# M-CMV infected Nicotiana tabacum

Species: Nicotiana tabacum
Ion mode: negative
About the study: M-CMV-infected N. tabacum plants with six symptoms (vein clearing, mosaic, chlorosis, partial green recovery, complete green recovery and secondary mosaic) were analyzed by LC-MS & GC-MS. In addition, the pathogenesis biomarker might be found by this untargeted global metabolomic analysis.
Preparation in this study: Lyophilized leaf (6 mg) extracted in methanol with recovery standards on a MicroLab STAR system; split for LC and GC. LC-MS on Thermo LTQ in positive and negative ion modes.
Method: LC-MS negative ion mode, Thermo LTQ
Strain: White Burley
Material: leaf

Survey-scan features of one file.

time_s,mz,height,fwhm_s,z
40,906.6,5.0e3,3,-
40,839.2,4.9e3,3,-
40,588.8,4.8e3,3,-
40,728.5,4.7e3,2,-
40,750.7,4.3e3,3,-
40,788.7,4.3e3,6,-
40,218.1,4.3e3,3,-
40,523.9,3.8e3,4,-
40,838.1,3.7e3,3,-
40,730.7,3.6e3,3,-
40,814.9,3.6e3,4,-
40,969.4,3.4e3,5,-
40,799.8,3.2e3,4,-
40,816.3,3.2e3,3,-
40,817.7,3.2e3,4,-
40,469.9,3.2e3,5,-
40,933.9,3.1e3,6,-
40,729.8,3.1e3,3,-
40,848.9,3.0e3,5,-
40,957.6,2.8e3,6,-
40,545.0,2.8e3,7,-
40,923.6,2.2e3,2,-
40,407.1,2.1e3,3,-
40,662.3,2.1e3,3,-
40,267.0,5.7e3,4,-
40,610.9,5.6e3,3,-
40,548.8,5.5e3,4,-
40,891.2,5.1e3,2,-
40,323.1,5.0e3,2,-
40,794.0,4.8e3,3,-
40,280.0,4.7e3,4,-
40,710.9,4.6e3,3,-
40,735.9,4.3e3,5,-
40,424.0,4.2e3,3,-
40,731.8,3.9e3,4,-
40,446.8,3.9e3,6,-
40,985.0,3.9e3,2,-
40,931.0,3.8e3,3,-
40,590.0,3.8e3,3,-
40,550.0,3.6e3,4,-
40,712.9,3.5e3,2,-
40,822.4,3.5e3,3,-
40,593.1,3.4e3,3,-
40,840.6,3.4e3,5,-
40,867.2,3.3e3,4,-
40,922.9,3.2e3,4,-
40,474.0,2.9e3,3,-
40,693.3,2.8e3,4,-
40,80.3,2.8e3,5,-
40,571.0,2.5e3,4,-
40,991.2,2.5e3,3,-
40,444.0,2.4e3,6,-
40,918.1,2.4e3,3,-
40,673.3,2.3e3,4,-
40,510.1,5.4e3,3,-
40,597.0,5.2e3,5,-
40,557.2,5.1e3,3,-
40,369.1,4.8e3,3,-
40,733.9,4.6e3,3,-
40,348.0,4.3e3,6,-
40,842.4,4.2e3,3,-
40,698.1,4.0e3,5,-
40,827.2,3.9e3,3,-
40,633.9,3.4e3,5,-
40,888.6,3.4e3,3,-
40,318.2,3.4e3,6,-
40,830.5,2.9e3,3,-
40,921.9,2.2e3,6,-
40,94.1,2.2e3,43,-
41,598.1,6.1e3,3,-
41,270.1,6.0e3,4,-
41,408.9,5.9e3,2,-
41,221.0,5.8e3,9,-
41,434.1,5.4e3,4,-
41,379.1,5.1e3,5,-
41,113.1,5.1e3,3,-
41,528.1,5.1e3,3,-
41,116.3,5.0e3,4,-
41,428.1,4.7e3,3,-
41,363.0,4.7e3,5,-
41,556.4,4.7e3,2,-
41,252.5,4.6e3,3,-
41,619.8,4.4e3,5,-
41,298.1,4.3e3,2,-
41,169.2,3.9e3,2,-
41,590.6,3.7e3,6,-
41,981.1,3.3e3,3,-
41,276.2,3.0e3,2,-
41,624.1,2.8e3,3,-
41,334.2,2.8e3,2,-
41,542.7,2.7e3,4,-
41,759.4,2.5e3,3,-
41,683.3,2.4e3,4,-
41,400.1,2.2e3,5,-
41,85.1,2.0e3,6,-
41,727.1,1.9e3,3,-
41,649.1,1.8e3,4,-
41,584.0,5.2e3,2,-
41,591.1,4.9e3,4,1
41,351.1,4.9e3,2,-
41,227.1,4.8e3,4,-
41,241.0,4.6e3,4,-
41,427.1,4.3e3,3,-
41,566.0,4.1e3,4,-
41,621.9,3.5e3,3,-
41,344.1,3.5e3,6,-
41,277.1,3.3e3,2,-
41,576.2,3.2e3,4,1
41,274.1,2.2e3,4,-
42,476.2,5.8e3,3,-
42,426.0,5.0e3,4,-
42,325.9,5.0e3,4,-
42,569.0,4.7e3,3,-
42,381.9,4.4e3,2,-
42,694.1,3.2e3,3,-
42,635.9,3.1e3,5,-
42,155.1,3.0e3,7,-
42,343.0,2.9e3,4,-
42,394.1,2.9e3,5,-
42,588.3,2.8e3,4,-
42,319.0,2.8e3,3,-
42,174.2,2.6e3,9,-
42,514.1,2.5e3,5,-
42,484.1,2.4e3,5,-
42,553.2,2.3e3,2,-
42,607.1,2.2e3,3,-
42,527.1,2.0e3,3,-
42,738.9,2.0e3,3,-
42,481.1,2.0e3,4,-
42,100.4,6.1e3,2,-
42,150.1,3.9e3,6,-
42,212.1,3.6e3,8,-
42,218.3,3.5e3,4,-
42,311.2,2.9e3,3,-
42,416.5,2.5e3,4,-
42,313.1,2.1e3,2,-
42,170.2,2.0e3,5,-
43,228.1,4.9e3,5,-
43,304.0,4.0e3,3,-
43,503.1,2.8e3,3,-
43,345.0,2.5e3,7,-
43,273.1,2.4e3,8,-
43,481.9,2.4e3,5,1
43,501.0,2.1e3,2,-
43,667.7,2.0e3,4,-
43,609.2,1.7e3,7,-
43,532.1,1.7e3,5,-
43,726.1,1.7e3,3,-
43,312.0,1.6e3,4,-
43,489.0,1.5e3,5,-
43,337.1,5.8e3,2,-
43,321.1,4.1e3,4,-
43,276.9,4.1e3,7,-
43,308.0,3.4e3,3,-
43,300.9,3.1e3,7,-
43,424.0,2.9e3,2,-
43,139.1,2.8e3,12,-
43,420.0,2.2e3,4,-
43,485.3,2.0e3,3,-
43,470.1,2.0e3,2,-
43,746.8,1.9e3,3,-
43,586.2,1.9e3,6,-
43,555.0,1.9e3,4,-
43,383.0,1.9e3,5,-
43,672.9,1.8e3,5,-
43,546.1,1.7e3,2,-
43,685.2,1.7e3,3,1
43,216.2,1.6e3,4,-
43,292.1,1.4e3,6,-
43,154.1,4.4e3,3,-
43,400.9,2.6e3,3,-
43,602.0,1.3e3,5,-
44,299.0,5.3e3,4,-
44,354.2,5.2e3,3,-
44,460.5,3.4e3,4,-
44,377.0,2.6e3,5,-
44,194.1,2.3e3,4,-
44,392.1,2.2e3,4,-
44,300.0,2.1e3,4,-
44,340.0,2.0e3,5,-
44,477.2,1.9e3,6,-
44,542.1,1.7e3,3,-
44,516.9,1.5e3,4,-
44,705.9,1.5e3,5,-
44,458.0,1.2e3,5,-
44,647.0,1.2e3,4,-
44,718.9,1.2e3,2,-
44,177.0,6.0e3,18,-
44,120.0,4.6e3,25,-
44,393.0,3.7e3,4,-
44,338.2,2.8e3,5,-
44,438.1,2.7e3,5,-
44,605.0,1.9e3,3,-
44,522.1,1.8e3,6,-
44,327.0,1.7e3,6,-
44,580.1,1.6e3,4,-
44,290.3,1.5e3,5,-
44,515.9,1.5e3,4,-
44,458.8,1.4e3,4,-
44,601.2,1.4e3,6,-
